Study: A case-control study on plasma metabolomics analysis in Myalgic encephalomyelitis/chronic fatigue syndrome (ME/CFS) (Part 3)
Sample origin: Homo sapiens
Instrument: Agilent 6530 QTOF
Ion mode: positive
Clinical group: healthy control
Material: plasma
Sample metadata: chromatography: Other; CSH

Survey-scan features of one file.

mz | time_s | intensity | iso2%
484.473 | 245 | 2.4e3 | -
440.216 | 245 | 4.7e3 | -
524.511 | 245 | 3.0e3 | -
242.225 | 246 | 3.9e3 | -
458.418 | 246 | 2.4e3 | -
338.091 | 247 | 5.1e3 | -
464.384 | 247 | 4.0e3 | -
486.449 | 247 | 2.6e3 | -
399.344 | 247 | 5.6e3 | -
151.096 | 247 | 3.2e3 | -
560.947 | 247 | 2.7e3 | -
776.232 | 248 | 5.6e3 | 62
138.121 | 248 | 3.7e3 | -
779.230 | 248 | 3.0e3 | -
269.244 | 248 | 2.9e3 | -
512.469 | 248 | 2.8e3 | -
828.547 | 248 | 2.4e3 | -
162.116 | 248 | 2.4e3 | -
740.528 | 249 | 3.3e3 | -
144.982 | 249 | 2.4e3 | -
125.104 | 250 | 1.1e4 | -
367.264 | 250 | 4.9e3 | -
739.512 | 250 | 6.2e3 | -
781.502 | 250 | 3.9e3 | -
750.557 | 250 | 3.0e3 | -
800.407 | 251 | 7.5e3 | 74
697.529 | 251 | 3.9e3 | -
350.305 | 251 | 3.2e3 | -
368.423 | 251 | 2.5e3 | -
267.254 | 252 | 4.9e3 | -
695.144 | 252 | 4.8e3 | -
806.549 | 252 | 3.4e3 | -
806.559 | 252 | 4.0e3 | -
272.260 | 252 | 3.2e3 | -
219.205 | 252 | 3.1e3 | -
522.464 | 253 | 9.6e3 | -
435.339 | 253 | 5.3e3 | -
242.121 | 253 | 4.4e3 | -
536.480 | 253 | 4.3e3 | -
538.368 | 253 | 3.9e3 | -
205.188 | 254 | 4.6e3 | -
452.514 | 254 | 3.2e3 | -
518.885 | 254 | 2.4e3 | -
532.901 | 254 | 8.9e3 | -
869.648 | 255 | 4.0e3 | -
214.087 | 255 | 4.0e3 | -
366.367 | 255 | 3.6e3 | -
592.950 | 255 | 3.2e3 | -
206.091 | 255 | 3.0e3 | -
495.344 | 256 | 1.1e4 | -
778.539 | 256 | 8.4e3 | -
447.347 | 256 | 3.9e3 | -
754.544 | 256 | 3.2e3 | -
606.974 | 256 | 3.2e3 | -
413.266 | 256 | 4.2e3 | -
352.247 | 256 | 3.0e3 | -
783.500 | 256 | 2.7e3 | -
678.518 | 256 | 2.7e3 | -
545.931 | 256 | 2.5e3 | -
723.541 | 256 | 8.8e3 | -
188.055 | 256 | 8.8e3 | -
599.503 | 256 | 7.0e3 | -
534.454 | 256 | 6.0e3 | -
162.120 | 256 | 3.8e3 | -
390.286 | 256 | 2.6e3 | -
427.377 | 256 | 2.5e3 | -
275.275 | 257 | 4.7e3 | -
859.533 | 257 | 4.0e3 | -
614.411 | 257 | 3.2e3 | -
219.205 | 257 | 3.1e3 | -
430.379 | 257 | 2.7e3 | -
199.172 | 257 | 2.7e3 | -
524.883 | 257 | 2.6e3 | -
488.427 | 257 | 2.3e3 | -
214.193 | 258 | 6.9e3 | -
200.077 | 258 | 3.9e3 | -
600.500 | 258 | 3.4e3 | -
766.540 | 258 | 3.3e3 | -
765.537 | 258 | 3.2e3 | -
283.265 | 258 | 2.8e3 | -
136.066 | 258 | 2.5e3 | -
807.531 | 258 | 2.5e3 | -
828.422 | 258 | 2.3e3 | -
566.944 | 258 | 4.5e3 | -
166.100 | 258 | 3.8e3 | -
826.422 | 258 | 3.7e3 | -
464.381 | 258 | 3.6e3 | -
228.110 | 259 | 3.3e3 | -
480.393 | 259 | 3.4e3 | -
625.519 | 260 | 3.0e3 | -
323.199 | 260 | 2.3e3 | -
518.455 | 260 | 3.1e3 | -
162.118 | 260 | 3.1e3 | -
436.330 | 260 | 2.8e3 | -
854.566 | 261 | 5.4e3 | 37
146.154 | 261 | 5.1e3 | -
548.473 | 261 | 2.7e3 | -
704.528 | 261 | 4.3e3 | -
677.559 | 261 | 3.8e3 | -
435.321 | 262 | 5.9e3 | -
